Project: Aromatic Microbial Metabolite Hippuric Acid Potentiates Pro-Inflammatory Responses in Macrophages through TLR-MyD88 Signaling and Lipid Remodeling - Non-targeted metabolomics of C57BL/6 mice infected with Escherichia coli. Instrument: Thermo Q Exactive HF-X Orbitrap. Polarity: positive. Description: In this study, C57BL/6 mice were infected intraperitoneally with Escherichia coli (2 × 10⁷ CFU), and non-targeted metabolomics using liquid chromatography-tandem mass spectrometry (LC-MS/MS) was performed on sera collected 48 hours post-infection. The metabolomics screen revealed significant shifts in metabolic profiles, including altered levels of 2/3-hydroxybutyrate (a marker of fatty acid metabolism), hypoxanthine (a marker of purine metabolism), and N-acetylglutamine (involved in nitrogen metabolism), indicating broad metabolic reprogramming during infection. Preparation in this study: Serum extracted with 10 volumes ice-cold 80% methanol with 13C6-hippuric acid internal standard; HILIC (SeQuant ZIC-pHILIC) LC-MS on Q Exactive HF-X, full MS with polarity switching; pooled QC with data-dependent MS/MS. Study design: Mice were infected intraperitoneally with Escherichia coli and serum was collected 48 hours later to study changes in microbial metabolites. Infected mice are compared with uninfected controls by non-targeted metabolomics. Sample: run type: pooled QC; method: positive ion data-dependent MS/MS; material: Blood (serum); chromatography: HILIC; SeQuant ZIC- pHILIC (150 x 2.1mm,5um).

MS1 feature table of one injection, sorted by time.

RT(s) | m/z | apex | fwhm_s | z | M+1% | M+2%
159 | 113.1076 | 5.8e6 | 12 | - | - | -
159 | 221.1704 | 3.8e6 | 29 | 2 | 29 | -
159 | 104.1073 | 3.7e6 | 51 | - | - | -
159 | 133.0863 | 6.5e5 | 108 | - | - | -
159 | 441.3331 | 5.1e5 | 22 | - | - | -
159 | 496.3125 | 4.2e5 | 8 | - | - | -
159 | 267.1725 | 3.3e5 | 36 | - | - | -
159 | 131.1070 | 3.1e5 | 30 | - | - | -
160 | 246.2069 | 5.8e6 | 30 | - | - | -
160 | 157.1340 | 1.4e6 | 223 | - | - | -
160 | 248.2226 | 9.1e5 | 19 | - | - | -
160 | 520.3179 | 6.1e5 | 42 | - | - | -
160 | 273.1895 | 3.6e5 | 20 | - | - | -
160 | 313.1763 | 3.6e5 | 22 | - | - | -
160 | 480.3459 | 3.2e5 | 32 | - | - | -
161 | 240.1428 | 7.8e5 | 17 | - | - | -
161 | 534.3300 | 6.8e5 | 27 | - | - | -
162 | 247.2103 | 7.6e5 | 30 | - | - | -
162 | 570.3576 | 6.4e5 | 32 | - | - | -
162 | 192.0694 | 3.7e5 | 13 | - | - | -
162 | 337.2742 | 3.0e5 | 17 | - | - | -
163 | 194.0818 | 5.4e6 | 12 | 1 | 10 | -
163 | 152.1003 | 5.9e5 | 44 | - | - | -
163 | 175.0871 | 5.6e5 | 21 | - | - | -
163 | 285.2008 | 3.9e5 | 13 | - | - | -
163 | 502.3291 | 3.4e5 | 5 | - | - | -
163 | 147.0557 | 3.0e5 | 23 | - | - | -
164 | 168.1235 | 7.0e6 | 15 | 1 | 6 | -
164 | 533.3266 | 2.1e6 | 30 | - | - | -
164 | 60.4812 | 6.6e5 | 32 | - | - | -
164 | 480.3094 | 6.1e5 | 27 | - | - | -
164 | 479.2971 | 5.8e5 | 32 | - | - | -
164 | 122.0968 | 5.8e5 | 22 | - | - | -
164 | 63.1478 | 5.2e5 | 32 | - | - | -
164 | 538.3878 | 5.0e5 | 25 | - | - | -
164 | 124.0873 | 4.8e5 | 16 | - | - | -
164 | 63.1483 | 3.5e5 | 34 | - | - | -
164 | 362.7596 | 3.2e5 | 12 | - | - | -
164 | 58.3744 | 3.0e5 | 23 | - | - | -
165 | 545.3443 | 7.3e6 | 36 | 1 | 9 | -
165 | 239.1396 | 6.1e6 | 17 | - | - | -
165 | 153.0663 | 3.7e6 | 13 | - | - | -
165 | 55.1484 | 3.4e6 | 25 | - | - | -
165 | 57.8146 | 3.3e6 | 37 | - | - | -
165 | 196.1549 | 2.9e6 | 16 | 1 | 9 | -
165 | 510.3566 | 2.7e6 | 34 | - | - | -
165 | 502.2938 | 2.4e6 | 30 | 1 | 28 | -
165 | 212.1497 | 2.3e6 | 60 | - | - | -
165 | 57.8150 | 2.2e6 | 35 | - | - | -
165 | 480.2789 | 2.1e6 | 29 | 1 | 33 | -
165 | 124.0835 | 1.7e6 | 38 | - | - | -
165 | 124.0850 | 1.4e6 | 37 | - | - | -
165 | 55.2594 | 1.3e6 | 35 | - | - | -
165 | 130.0835 | 1.1e6 | 40 | - | - | -
165 | 58.0385 | 1.0e6 | 38 | - | - | -
165 | 130.0851 | 9.2e5 | 32 | - | - | -
165 | 372.3115 | 9.2e5 | 28 | - | - | -
165 | 527.2972 | 9.0e5 | 28 | - | - | -
165 | 55.2599 | 9.0e5 | 34 | - | - | -
165 | 57.9261 | 8.5e5 | 25 | - | - | -
165 | 115.0870 | 8.2e5 | 11 | - | - | -
165 | 398.3272 | 7.2e5 | 22 | - | - | -
165 | 58.0390 | 7.0e5 | 25 | - | - | -
165 | 57.9265 | 6.6e5 | 26 | - | - | -
165 | 60.4817 | 4.2e5 | 23 | - | - | -
165 | 130.5874 | 3.9e5 | 38 | - | - | -
165 | 343.2961 | 3.9e5 | 14 | - | - | -
165 | 58.3740 | 3.7e5 | 45 | - | - | -
165 | 419.7755 | 3.5e5 | 31 | - | - | -
165 | 130.3344 | 3.3e5 | 35 | - | - | -
165 | 139.1234 | 7.1e6 | 90 | - | - | -
165 | 102.0917 | 6.6e6 | 4 | - | - | -
165 | 494.3253 | 4.6e6 | 26 | 1 | 30 | 26
165 | 50.5444 | 2.9e6 | 3 | - | - | -
165 | 240.1811 | 2.6e6 | 15 | - | - | -
165 | 462.2682 | 1.6e6 | 26 | 1 | 26 | -
165 | 548.3727 | 8.0e5 | 29 | - | - | -
165 | 508.3408 | 7.8e5 | 15 | 1 | 29 | -
165 | 550.3878 | 5.9e5 | 31 | - | - | -
165 | 284.2072 | 5.5e5 | 29 | - | - | -
165 | 344.2286 | 5.0e5 | 9 | - | - | -
165 | 208.1549 | 3.6e5 | 18 | - | - | -
166 | 83.0606 | 1.9e6 | 143 | - | - | -
166 | 468.3095 | 1.5e6 | 13 | 1 | 29 | -
166 | 498.2893 | 7.8e5 | 27 | - | - | -
166 | 508.3773 | 7.0e5 | 14 | - | - | -
166 | 344.2802 | 6.0e5 | 9 | - | - | -
166 | 64.0161 | 4.6e5 | 49 | - | - | -
166 | 701.5604 | 4.2e5 | 22 | - | - | -
166 | 124.3344 | 4.0e5 | 36 | - | - | -
167 | 55.1480 | 5.0e6 | 25 | - | - | -
167 | 370.2959 | 1.1e6 | 12 | - | - | -
167 | 185.0828 | 8.8e5 | 5 | - | - | -
167 | 511.3601 | 8.3e5 | 30 | - | - | -
167 | 342.2644 | 7.0e5 | 5 | - | - | -
167 | 201.3451 | 6.3e5 | 7 | - | - | -
167 | 128.1073 | 6.0e5 | 11 | - | - | -
167 | 416.3376 | 5.7e5 | 5 | - | - | -
167 | 62.0602 | 4.2e5 | 3 | - | - | -
168 | 251.1032 | 7.7e6 | 4 | - | - | -
168 | 50.5448 | 7.2e6 | 5 | - | - | -
168 | 373.2744 | 5.0e6 | 4 | 1 | 29 | -
168 | 180.0660 | 4.9e6 | 3 | - | - | -
168 | 203.1784 | 3.4e6 | 5 | - | - | -
168 | 251.0491 | 3.2e6 | 4 | - | - | -
168 | 105.0338 | 2.8e6 | 4 | - | - | -
168 | 150.0588 | 2.8e6 | 4 | - | - | -
168 | 526.2939 | 2.7e6 | 30 | - | - | -
168 | 302.2153 | 2.5e6 | 4 | 1 | 23 | -
168 | 478.2938 | 2.5e6 | 27 | - | - | -
168 | 190.0503 | 2.4e6 | 4 | - | - | -
168 | 84.0811 | 2.3e6 | 5 | - | - | -
168 | 124.0857 | 2.3e6 | 3 | - | - | -
168 | 402.2129 | 2.2e6 | 4 | - | - | -
168 | 146.0816 | 2.1e6 | 4 | - | - | -
168 | 86.0603 | 2.1e6 | 6 | - | - | -
168 | 512.3359 | 2.0e6 | 4 | 1 | 20 | -
168 | 201.3473 | 1.8e6 | 3 | - | - | -
168 | 386.2905 | 1.8e6 | 4 | - | - | -
168 | 203.0209 | 1.8e6 | 3 | - | - | -
168 | 316.2487 | 1.7e6 | 4 | - | - | -
168 | 167.1072 | 1.4e6 | 4 | - | - | -
168 | 496.3622 | 1.4e6 | 25 | - | - | -
168 | 85.0650 | 1.3e6 | 6 | - | - | -
168 | 482.3615 | 1.3e6 | 14 | 1 | 23 | -
168 | 256.1760 | 1.2e6 | 58 | - | - | -
168 | 310.1783 | 1.2e6 | 8 | - | - | -
168 | 50.7952 | 1.1e6 | 4 | - | - | -
168 | 388.3063 | 1.1e6 | 4 | - | - | -
168 | 127.0394 | 1.1e6 | 3 | - | - | -
168 | 118.0654 | 1.1e6 | 6 | - | - | -
168 | 482.1246 | 9.6e5 | 5 | - | - | -
168 | 196.0643 | 9.4e5 | 2 | - | - | -
168 | 50.7956 | 9.1e5 | 5 | - | - | -
168 | 516.3001 | 8.7e5 | 23 | - | - | -
168 | 146.1180 | 8.5e5 | 8 | - | - | -
168 | 229.1552 | 7.6e5 | 4 | - | - | -
168 | 160.0970 | 6.4e5 | 5 | - | - | -
168 | 94.0654 | 5.6e5 | 27 | - | - | -
168 | 540.3670 | 5.4e5 | 9 | - | - | -
168 | 414.3222 | 5.4e5 | 5 | - | - | -
168 | 478.3290 | 4.8e5 | 10 | - | - | -
168 | 216.1236 | 4.7e5 | 10 | - | - | -
168 | 228.1236 | 4.7e5 | 20 | - | - | -
168 | 198.1129 | 4.3e5 | 8 | - | - | -
168 | 181.0863 | 3.9e5 | 9 | - | - | -
168 | 124.3358 | 3.8e5 | 30 | - | - | -
168 | 185.1177 | 3.8e5 | 14 | - | - | -
168 | 210.1970 | 3.5e5 | 70 | - | - | -
168 | 244.1550 | 3.4e5 | 10 | - | - | -
168 | 130.5889 | 3.4e5 | 31 | - | - | -
168 | 300.1992 | 4.0e6 | 5 | - | - | -
168 | 188.0922 | 3.3e6 | 5 | - | - | -
168 | 288.2175 | 2.6e6 | 4 | - | - | -
168 | 172.0972 | 2.0e6 | 4 | - | - | -
168 | 231.1441 | 1.6e6 | 5 | - | - | -
168 | 130.0867 | 1.5e6 | 20 | - | - | -
168 | 454.3534 | 1.5e6 | 4 | - | - | -
168 | 314.2331 | 1.5e6 | 4 | - | - | -
168 | 203.0186 | 1.3e6 | 5 | - | - | -
168 | 232.1185 | 1.3e6 | 7 | - | - | -
168 | 358.2594 | 1.1e6 | 4 | - | - | -
168 | 188.0671 | 9.8e5 | 6 | - | - | -
168 | 214.1078 | 9.6e5 | 4 | - | - | -
168 | 539.0421 | 9.3e5 | 5 | - | - | -
168 | 174.0554 | 9.3e5 | 4 | - | - | -
168 | 146.0604 | 8.4e5 | 7 | - | - | -
168 | 384.2751 | 8.3e5 | 5 | - | - | -
168 | 276.1996 | 8.3e5 | 5 | - | - | -
168 | 248.1863 | 7.1e5 | 5 | - | - | -
168 | 156.0408 | 6.2e5 | 5 | - | - | -
168 | 66.5369 | 6.1e5 | 4 | - | - | -
168 | 249.1855 | 5.9e5 | 12 | - | - | -
168 | 412.3064 | 5.9e5 | 5 | - | - | -
168 | 188.1286 | 5.2e5 | 4 | - | - | -
168 | 66.5375 | 5.2e5 | 4 | - | - | -
168 | 416.2512 | 4.9e5 | 3 | - | - | -
168 | 193.1341 | 4.6e5 | 18 | - | - | -
168 | 500.2777 | 4.4e5 | 14 | - | - | -
168 | 195.1167 | 3.8e5 | 3 | - | - | -
168 | 506.3618 | 3.5e5 | 6 | - | - | -
168 | 195.1385 | 3.3e5 | 38 | - | - | -
169 | 292.1661 | 7.1e6 | 4 | 1 | 15 | -
169 | 127.0505 | 5.6e6 | 2 | - | - | -
169 | 144.0660 | 4.7e6 | 4 | - | - | -
169 | 136.0397 | 4.3e6 | 3 | - | - | -
169 | 274.1841 | 3.2e6 | 4 | 1 | 19 | -
169 | 231.0730 | 2.8e6 | 5 | - | - | -
169 | 188.0711 | 2.7e6 | 3 | - | - | -
169 | 462.1978 | 2.4e6 | 4 | - | - | -
169 | 209.1178 | 2.4e6 | 3 | - | - | -
169 | 147.0769 | 2.3e6 | 4 | - | - | -
169 | 201.1029 | 1.8e6 | 3 | - | - | -
169 | 177.0664 | 1.8e6 | 3 | - | - | -
169 | 251.1283 | 1.6e6 | 5 | - | - | -
169 | 130.0656 | 1.5e6 | 5 | - | - | -
169 | 159.0921 | 1.4e6 | 3 | - | - | -
169 | 152.0711 | 1.3e6 | 5 | - | - | -
169 | 248.0705 | 1.2e6 | 5 | - | - | -
169 | 168.0660 | 1.2e6 | 5 | - | - | -
